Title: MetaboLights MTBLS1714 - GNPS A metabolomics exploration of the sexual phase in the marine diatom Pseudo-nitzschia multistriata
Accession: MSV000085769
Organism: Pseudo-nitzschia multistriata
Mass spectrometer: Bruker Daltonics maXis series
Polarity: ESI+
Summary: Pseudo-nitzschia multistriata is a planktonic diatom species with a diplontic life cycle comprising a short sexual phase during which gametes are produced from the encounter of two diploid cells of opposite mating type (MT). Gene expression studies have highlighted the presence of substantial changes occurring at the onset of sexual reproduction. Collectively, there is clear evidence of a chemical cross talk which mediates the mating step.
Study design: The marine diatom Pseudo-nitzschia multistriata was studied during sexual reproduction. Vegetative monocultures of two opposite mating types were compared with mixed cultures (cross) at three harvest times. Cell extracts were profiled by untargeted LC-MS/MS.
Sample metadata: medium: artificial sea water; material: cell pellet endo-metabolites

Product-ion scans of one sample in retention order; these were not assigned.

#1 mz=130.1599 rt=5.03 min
Ion m/z|Intensity
130.1592|1000
74.0965|262

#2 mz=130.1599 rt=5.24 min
Ion m/z|Intensity
130.1590|1000
74.0964|174

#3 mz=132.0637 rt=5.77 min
Ion m/z|Intensity
132.0651|43
130.1593|1000
86.0965|38
74.0966|216

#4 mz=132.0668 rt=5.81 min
Ion m/z|Intensity
132.0656|44
130.1592|1000
74.0964|224

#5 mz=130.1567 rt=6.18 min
Ion m/z|Intensity
130.1592|1000
88.9814|15
74.0965|199

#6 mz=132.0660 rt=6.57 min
Ion m/z|Intensity
132.0660|29
130.1594|1000
75.0999|44
74.0968|195

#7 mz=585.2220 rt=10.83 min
Ion m/z|Intensity
373.1968|69
330.1758|59
329.1726|369
280.0436|143
279.0395|1000
216.1234|137
99.0437|40

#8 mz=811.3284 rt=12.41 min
Ion m/z|Intensity
427.1363|21
426.1391|68
425.1365|219
411.1692|38
410.1655|255
409.1625|1000

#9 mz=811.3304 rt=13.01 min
Ion m/z|Intensity
427.1357|63
426.1588|104
426.1401|200
425.1536|427
425.1366|788
411.1691|37
410.1660|238
409.1627|1000

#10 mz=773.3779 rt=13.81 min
Ion m/z|Intensity
389.2001|29
388.1974|199
387.1941|1000
332.1346|139
331.1312|747
275.0682|30
267.1235|21
231.0786|31
227.0471|31
176.0191|50
175.0159|754
119.0497|41
101.0598|22
83.0490|75
71.0491|48

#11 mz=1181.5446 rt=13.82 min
Ion m/z|Intensity
796.3647|56
795.3604|129
411.1812|31
410.1785|201
409.1753|1000

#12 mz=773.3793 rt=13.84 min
Ion m/z|Intensity
389.1982|37
388.1964|241
387.1936|1000
333.1362|23
332.1339|134
331.1308|793
275.0686|35
231.0779|23
227.0477|26
176.0193|52
175.0155|677
119.0493|35
83.0489|74
71.0491|67

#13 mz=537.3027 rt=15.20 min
Ion m/z|Intensity
537.3035|1000
444.3454|37
208.2055|42
142.1590|31
119.0493|88
109.1014|51
91.0541|37

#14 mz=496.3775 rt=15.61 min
Ion m/z|Intensity
496.3784|1000
404.3149|60
224.2006|102
184.1697|76
169.1011|65
168.1739|74
157.1015|44
156.1742|59
143.0851|52
131.0857|43
129.0709|42
119.0853|65
112.1116|49
105.0704|61

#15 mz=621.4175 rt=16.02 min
Ion m/z|Intensity
621.4177|1000
540.0073|22
269.9377|20
267.9406|28
254.9261|24
247.9322|34
246.9205|34
245.9371|44
243.9409|27
229.9225|34
228.9106|48
227.9265|63
225.9311|34
212.9153|42
210.9203|22
125.9915|19

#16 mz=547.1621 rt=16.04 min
Ion m/z|Intensity
547.1616|1000
113.0963|405

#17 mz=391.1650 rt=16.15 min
Ion m/z|Intensity
391.1648|1000
335.1017|194
279.0403|33

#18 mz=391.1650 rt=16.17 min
Ion m/z|Intensity
391.1649|1000
336.1059|23
335.1022|217
120.0576|23

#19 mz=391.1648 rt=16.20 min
Ion m/z|Intensity
391.1646|1000
335.1021|199

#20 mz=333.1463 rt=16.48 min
Ion m/z|Intensity
333.1461|712
176.1148|161
175.1119|1000
119.0492|667
91.0539|152

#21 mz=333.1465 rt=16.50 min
Ion m/z|Intensity
333.1467|805
176.1155|155
175.1120|1000
159.0415|32
120.0521|53
119.0493|524
91.0545|124

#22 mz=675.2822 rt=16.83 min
Ion m/z|Intensity
675.2822|1000
645.2343|66
619.2192|73
618.2120|38
603.1885|41
149.0956|22
109.1011|35

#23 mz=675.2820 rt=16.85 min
Ion m/z|Intensity
675.2820|1000
646.2386|15
645.2360|37
620.2242|17
619.2179|49
618.2109|20
604.1895|19
603.1883|41
335.0660|25
207.0192|14
149.0957|14
109.1013|34

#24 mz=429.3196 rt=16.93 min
Ion m/z|Intensity
429.3193|1000
226.9522|31

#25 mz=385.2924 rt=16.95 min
Ion m/z|Intensity
385.2930|1000
385.2566|195

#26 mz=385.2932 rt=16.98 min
Ion m/z|Intensity
385.2928|1000
385.2568|277

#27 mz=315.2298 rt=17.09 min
Ion m/z|Intensity
315.2299|1000
315.1637|221

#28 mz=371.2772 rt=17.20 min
Ion m/z|Intensity
371.2774|1000
369.1256|347
166.0775|46
165.0705|104
91.0547|55

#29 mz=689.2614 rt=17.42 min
Ion m/z|Intensity
645.2665|107
644.2596|561
643.2549|1000
376.3123|55

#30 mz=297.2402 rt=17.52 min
Ion m/z|Intensity
297.2403|1000
109.1012|41
97.1008|34

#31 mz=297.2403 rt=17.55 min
Ion m/z|Intensity
297.2405|1000

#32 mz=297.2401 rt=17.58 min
Ion m/z|Intensity
297.2401|1000
109.1015|46

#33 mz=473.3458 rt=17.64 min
Ion m/z|Intensity
473.3448|1000
342.1819|49
341.1788|198

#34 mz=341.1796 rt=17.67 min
Ion m/z|Intensity
341.1791|1000
110.9751|50

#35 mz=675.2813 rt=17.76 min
Ion m/z|Intensity
675.2821|1000
471.1300|12
409.1744|12
181.0266|25
149.0965|9
109.1013|20
83.0488|9

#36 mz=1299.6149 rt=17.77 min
Ion m/z|Intensity
663.3098|70
662.3063|357
661.3027|1000
633.3068|29
606.2432|80
605.2401|238
456.1395|60
455.1359|295

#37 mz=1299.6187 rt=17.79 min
Ion m/z|Intensity
663.3095|72
662.3055|361
661.3022|1000
633.3082|29
606.2433|75
605.2396|245
456.1388|63
455.1355|262

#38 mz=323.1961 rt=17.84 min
Ion m/z|Intensity
323.1960|1000
81.0701|42

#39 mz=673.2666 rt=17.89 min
Ion m/z|Intensity
673.2672|1000
471.1334|52
109.1012|93

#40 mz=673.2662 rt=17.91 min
Ion m/z|Intensity
673.2668|1000
109.1012|47

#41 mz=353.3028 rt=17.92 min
Ion m/z|Intensity
353.3031|1000

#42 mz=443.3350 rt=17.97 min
Ion m/z|Intensity
443.3344|1000

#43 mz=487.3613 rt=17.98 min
Ion m/z|Intensity
487.3606|1000
459.2721|67
443.2758|40
278.1439|68
277.1411|574

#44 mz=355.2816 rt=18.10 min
Ion m/z|Intensity
355.2824|1000
353.3034|132

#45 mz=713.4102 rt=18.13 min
Ion m/z|Intensity
713.4022|1000
653.3807|80
635.3693|49
560.3069|43
559.3032|122
449.2286|46
434.2429|51
421.2344|40
385.1991|48
369.2012|118
368.1963|342
367.1885|36
355.1873|91
353.2074|38
352.1975|56
351.1933|200
342.1806|62
339.1929|74
337.1770|62
325.1765|46
299.1626|52
284.1380|37
273.1465|61
202.1352|59
195.0027|78
191.1045|56
177.0881|39
149.0957|49

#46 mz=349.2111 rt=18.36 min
Ion m/z|Intensity
349.2117|1000
309.2772|46
120.0574|51

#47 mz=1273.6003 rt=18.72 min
Ion m/z|Intensity
1273.6018|140
639.3113|90
638.3082|434
637.3051|1000
583.2484|31
582.2457|159
581.2424|484
527.1862|21
526.1833|117
525.1799|412
470.1207|36
469.1174|150
413.0546|21
394.0898|69
393.0863|417
338.0270|68
337.0236|579
295.1094|31
239.0469|95
227.0465|22
147.1169|64
83.0492|25

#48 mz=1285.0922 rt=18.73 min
Ion m/z|Intensity
1275.6071|46
1274.6042|126
1273.6016|157
661.2919|86
660.2896|374
659.2866|1000
639.3113|60
638.3079|273
637.3047|732
583.2479|28
582.2454|149
581.2422|460
526.1832|98
525.1792|326
470.1206|24
469.1166|105
394.0897|44
393.0858|259
338.0268|40
337.0236|339
295.1088|22
239.0466|58
147.1169|42

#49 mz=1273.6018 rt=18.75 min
Ion m/z|Intensity
1273.6038|155
639.3124|103
638.3094|486
637.3063|1000
583.2495|32
582.2465|173
581.2430|558
527.1865|24
526.1840|127
525.1805|480
470.1214|41
469.1179|172
413.0553|25
394.0901|77
393.0867|477
338.0276|81
337.0240|674
295.1095|39
239.0472|106
227.0471|22
189.1643|21
147.1170|73
83.0492|31

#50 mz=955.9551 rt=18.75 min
Ion m/z|Intensity
639.3110|83
638.3078|377
637.3044|1000
582.2454|108
581.2421|336
526.1831|21
525.1798|72
469.1174|44
393.0862|114
338.0271|57
337.0237|450
239.0469|68
227.0471|49
175.0157|39
163.0156|50
147.1168|99
141.0700|20
83.0490|83

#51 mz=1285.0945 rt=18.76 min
Ion m/z|Intensity
1275.6066|52
1274.6049|125
1273.6013|175
661.2925|90
660.2898|388
659.2864|1000
639.3113|59
638.3080|277
637.3047|751
583.2471|29
582.2457|139
581.2420|453
526.1830|88
525.1796|321
470.1197|24
469.1172|102
394.0896|46
393.0860|268
338.0269|42
337.0237|354
295.1089|21
239.0472|48
147.1168|38
